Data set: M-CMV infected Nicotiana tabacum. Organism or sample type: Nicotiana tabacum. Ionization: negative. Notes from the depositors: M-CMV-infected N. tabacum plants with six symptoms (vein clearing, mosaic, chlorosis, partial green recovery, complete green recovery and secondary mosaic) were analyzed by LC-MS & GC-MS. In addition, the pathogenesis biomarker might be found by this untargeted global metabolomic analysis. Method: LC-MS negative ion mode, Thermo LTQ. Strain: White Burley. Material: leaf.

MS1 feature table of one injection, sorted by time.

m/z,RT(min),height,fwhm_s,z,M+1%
611.2,3.65,5.4e2,10,-,-
444.4,3.65,2.4e3,3,1,33
391.4,3.65,1.8e3,4,1,28
856.8,3.65,1.4e3,2,1,37
111.1,3.65,1.3e3,13,-,-
468.4,3.65,1.0e3,4,-,-
471.3,3.65,1.0e3,5,-,-
502.2,3.65,9.9e2,4,-,-
858.3,3.65,9.7e2,3,-,-
314.5,3.65,8.8e2,7,-,-
860.2,3.65,8.7e2,4,1,58
291.2,3.65,7.8e2,3,-,-
361.2,3.65,6.7e2,5,-,-
501.3,3.65,6.0e2,4,-,-
881.4,3.65,5.7e2,3,1,77
515.2,3.65,5.6e2,6,1,54
935.5,3.65,4.9e2,7,-,-
903.3,3.65,4.8e2,6,-,-
983.3,3.66,4.1e3,7,1,56
895.4,3.66,3.7e3,3,1,48
883.5,3.66,1.7e3,3,-,-
847.4,3.66,7.6e2,5,1,69
512.3,3.66,5.1e2,5,-,-
585.5,3.67,1.2e3,2,-,-
289.1,3.67,9.7e2,2,-,-
275.0,3.67,6.2e2,3,-,-
603.1,3.68,2.2e3,3,-,-
446.4,3.68,1.9e3,3,1,33
258.3,3.68,8.6e2,3,-,-
559.3,3.68,6.9e2,3,-,-
324.1,3.68,6.4e2,3,-,-
818.5,3.68,5.5e2,4,-,-
500.4,3.68,5.2e2,29,-,-
786.3,3.68,5.1e2,4,-,-
526.3,3.68,5.0e2,4,-,-
820.4,3.69,4.1e3,3,-,-
221.1,3.69,3.9e3,3,1,19
851.3,3.69,2.7e3,2,1,51
805.4,3.69,1.6e3,3,1,36
720.2,3.69,1.5e3,3,1,49
838.4,3.69,1.0e3,4,1,46
688.2,3.69,9.2e2,3,1,63
348.9,3.69,8.2e2,3,-,-
420.4,3.69,6.3e2,4,-,-
780.1,3.69,5.2e2,5,-,-
743.5,3.69,5.1e2,8,-,-
736.2,3.69,4.9e2,7,-,-
937.7,3.69,4.8e2,4,-,-
426.3,3.70,1.7e3,2,-,-
350.1,3.70,1.6e3,2,1,38
634.4,3.70,1.3e3,3,1,39
387.2,3.70,1.3e3,3,-,-
305.1,3.70,6.3e2,5,-,-
266.3,3.70,5.1e2,4,-,-
481.3,3.70,2.7e3,3,1,33
517.4,3.70,1.5e3,2,-,-
402.2,3.70,7.3e2,5,-,-
491.4,3.71,2.4e3,3,1,35
653.2,3.71,6.0e2,2,-,-
287.0,3.71,6.0e2,4,-,-
301.0,3.71,5.7e2,6,-,-
435.3,3.72,9.6e2,4,-,-
451.2,3.72,9.2e2,4,-,-
652.2,3.72,8.6e2,4,-,-
648.8,3.72,6.2e2,4,-,-
651.4,3.72,5.5e2,7,-,-
436.4,3.72,5.3e2,4,-,-
791.4,3.72,5.2e2,5,1,73
891.2,3.73,1.5e3,2,1,47
714.2,3.73,1.1e3,2,-,-
463.3,3.73,1.0e3,12,-,-
716.3,3.73,9.2e2,2,-,-
425.2,3.73,8.6e2,4,-,-
509.4,3.73,8.3e2,3,-,-
744.7,3.73,7.2e2,5,-,-
513.4,3.73,6.3e2,6,-,-
405.4,3.74,2.3e3,5,1,33
371.3,3.74,1.4e3,4,-,-
272.4,3.74,8.6e2,16,-,-
348.3,3.74,4.9e2,6,-,-
405.2,3.75,1.5e3,5,-,-
224.1,3.75,8.7e2,3,-,-
267.1,3.75,8.0e2,9,-,-
396.1,3.75,6.8e2,5,-,-
600.3,3.75,6.3e2,5,-,-
403.2,3.75,5.4e2,9,-,-
640.3,3.75,5.0e2,6,-,-
321.2,3.76,3.2e3,3,1,24
253.2,3.76,1.7e3,4,-,-
418.3,3.76,5.5e2,15,-,-
965.4,3.76,5.5e2,6,-,-
495.3,3.76,4.9e2,20,-,-
391.2,3.77,1.5e3,3,-,-
293.2,3.77,1.5e3,3,-,-
333.1,3.77,6.3e2,4,-,-
627.1,3.77,6.0e2,4,-,-
538.7,3.77,5.7e2,5,-,-
258.9,3.77,5.6e2,14,-,-
655.2,3.77,5.0e2,7,-,-
587.4,3.77,3.4e3,3,1,39
477.4,3.77,6.6e2,6,-,-
337.2,3.77,5.8e2,5,-,-
499.2,3.77,5.7e2,14,-,-
410.2,3.77,5.3e2,5,-,-
617.4,3.77,5.0e2,3,-,-
289.2,3.78,3.0e3,3,1,22
444.3,3.78,1.4e3,2,-,-
516.7,3.78,1.3e3,4,-,-
785.4,3.78,1.1e3,2,1,60
576.5,3.78,8.2e2,4,-,-
787.4,3.78,6.5e2,3,-,-
578.6,3.78,5.3e2,6,-,-
801.4,3.78,5.3e2,4,-,-
517.4,3.79,3.0e3,4,1,40
387.2,3.79,2.4e3,3,1,32
533.3,3.79,1.1e3,3,1,52
696.4,3.79,1.0e3,2,1,68
373.1,3.79,8.4e2,8,-,-
258.5,3.79,6.4e2,10,-,-
536.5,3.79,5.3e2,9,-,-
821.3,3.80,3.3e3,4,1,72
852.4,3.80,2.8e3,2,1,55
775.4,3.80,2.3e3,4,1,57
698.3,3.80,1.2e3,4,-,-
415.2,3.80,1.2e3,4,-,-
325.2,3.80,1.1e3,3,1,28
236.2,3.80,5.6e2,3,-,-
503.2,3.80,5.4e2,6,-,-
819.3,3.81,3.5e3,5,1,71
805.4,3.81,1.3e3,3,-,-
280.5,3.81,1.2e3,5,-,-
475.3,3.81,1.1e3,7,-,-
363.2,3.81,9.6e2,3,-,-
319.4,3.81,7.6e2,4,-,-
802.7,3.81,7.2e2,5,-,-
841.5,3.81,6.4e2,10,-,-
282.2,3.81,6.3e2,4,-,-
450.3,3.81,5.1e2,10,-,-
704.6,3.81,5.1e2,5,-,-
553.2,3.81,5.1e2,17,-,-
402.0,3.82,2.4e3,3,-,-
329.3,3.82,1.6e3,3,1,25
417.1,3.82,1.2e3,5,-,-
864.4,3.82,1.2e3,3,-,-
439.1,3.82,1.1e3,3,-,-
441.1,3.82,9.1e2,4,-,-
825.4,3.82,9.0e2,4,1,66
833.3,3.82,8.3e2,3,-,-
847.4,3.82,7.9e2,3,-,-
874.4,3.82,6.7e2,4,-,-
857.2,3.82,3.5e3,2,1,53
685.4,3.82,2.4e3,2,1,62
652.2,3.82,8.5e2,4,1,48
897.5,3.82,8.4e2,3,-,-
435.3,3.82,8.0e2,4,-,-
901.1,3.82,7.1e2,3,-,-
345.3,3.82,7.1e2,3,-,-
331.3,3.82,6.0e2,2,-,-
338.2,3.82,5.3e2,4,-,-
920.3,3.82,5.1e2,3,-,-
339.2,3.83,1.7e3,2,-,-
317.5,3.83,7.1e2,21,-,-
316.2,3.83,5.1e2,10,-,-
661.1,3.83,4.8e2,6,-,-
636.5,3.84,1.5e3,4,1,52
423.2,3.84,5.3e2,12,-,-
793.4,3.85,2.1e3,2,-,-
632.4,3.85,1.4e3,3,1,47
482.3,3.85,1.1e3,3,-,-
522.2,3.85,6.0e2,3,-,-
391.3,3.86,2.9e3,3,1,34
405.2,3.86,2.6e3,3,1,31
739.2,3.86,2.3e3,2,1,50
368.5,3.86,2.2e3,4,-,-
433.2,3.86,1.5e3,3,-,-
527.3,3.86,1.5e3,3,1,32
415.0,3.86,1.4e3,4,-,-
431.3,3.86,1.3e3,3,-,-
738.5,3.86,6.6e2,5,-,-
474.4,3.86,6.6e2,7,-,-
285.3,3.87,3.1e3,2,1,31
407.2,3.87,1.4e3,4,-,-
515.0,3.87,1.2e3,3,-,-
429.3,3.87,9.4e2,3,-,-
654.6,3.87,9.3e2,5,1,45
497.0,3.87,9.2e2,3,-,-
490.5,3.87,7.7e2,6,-,-
505.1,3.87,6.7e2,4,-,-
355.2,3.87,5.1e2,11,-,-
519.3,3.87,1.6e3,4,-,-
468.4,3.87,1.3e3,4,-,-
220.4,3.87,1.2e3,4,-,-
516.2,3.87,7.2e2,4,-,-
555.3,3.87,7.2e2,7,-,-
650.0,3.87,6.0e2,5,-,-
650.9,3.87,5.2e2,6,-,-
472.4,3.88,2.5e3,3,1,39
485.3,3.88,2.1e3,2,-,-
587.1,3.88,1.6e3,2,-,-
537.4,3.88,1.2e3,4,1,47
